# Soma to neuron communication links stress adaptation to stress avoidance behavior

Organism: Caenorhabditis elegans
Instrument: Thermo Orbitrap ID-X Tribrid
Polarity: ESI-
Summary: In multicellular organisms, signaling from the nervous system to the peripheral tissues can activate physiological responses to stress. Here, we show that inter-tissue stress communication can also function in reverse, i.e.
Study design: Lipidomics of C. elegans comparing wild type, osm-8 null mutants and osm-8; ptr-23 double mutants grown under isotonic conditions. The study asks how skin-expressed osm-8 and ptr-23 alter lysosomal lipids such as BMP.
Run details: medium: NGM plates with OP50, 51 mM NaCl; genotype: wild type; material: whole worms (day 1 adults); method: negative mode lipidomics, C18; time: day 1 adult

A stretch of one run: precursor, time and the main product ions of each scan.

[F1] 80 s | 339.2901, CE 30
53.450 / 14, 59.014 / 19, 61.380 / 14, 62.381 / 13, 123.810 / 13
158.836 / 13, 190.417 / 12, 339.293 / 100

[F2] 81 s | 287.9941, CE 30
59.014 / 100, 203.976 / 8, 272.300 / 6

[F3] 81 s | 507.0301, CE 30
61.988 / 19, 67.011 / 9, 121.029 / 13, 131.169 / 9, 214.238 / 10
284.974 / 100

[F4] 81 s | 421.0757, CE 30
59.014 / 67, 61.988 / 47, 80.965 / 100, 85.076 / 46, 367.090 / 94

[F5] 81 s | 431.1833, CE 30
59.014 / 100, 87.009 / 38, 113.122 / 26, 207.097 / 32, 353.039 / 32
374.282 / 26

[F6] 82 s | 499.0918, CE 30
53.030 / 10, 59.014 / 19, 61.989 / 12, 78.959 / 44, 112.985 / 100
152.996 / 46, 169.922 / 9, 171.006 / 47, 193.981 / 9, 424.226 / 10

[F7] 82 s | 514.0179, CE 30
61.988 / 100, 106.926 / 16, 329.354 / 21, 426.219 / 19, 475.884 / 21

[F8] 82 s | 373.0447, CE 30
59.014 / 38, 150.989 / 8, 157.852 / 7, 225.009 / 34, 291.839 / 8
357.013 / 100

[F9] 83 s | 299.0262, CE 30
59.014 / 24, 217.002 / 88, 282.996 / 26, 299.027 / 100

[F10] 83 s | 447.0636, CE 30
55.954 / 5, 59.014 / 28, 61.988 / 8, 137.923 / 5, 225.007 / 100
376.953 / 5, 377.035 / 6

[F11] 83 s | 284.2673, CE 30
59.014 / 10, 173.054 / 8, 202.988 / 8, 270.046 / 9, 284.267 / 100

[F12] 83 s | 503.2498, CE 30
56.345 / 78, 58.146 / 73, 59.014 / 100, 64.258 / 76, 118.166 / 85
186.557 / 84, 246.083 / 78
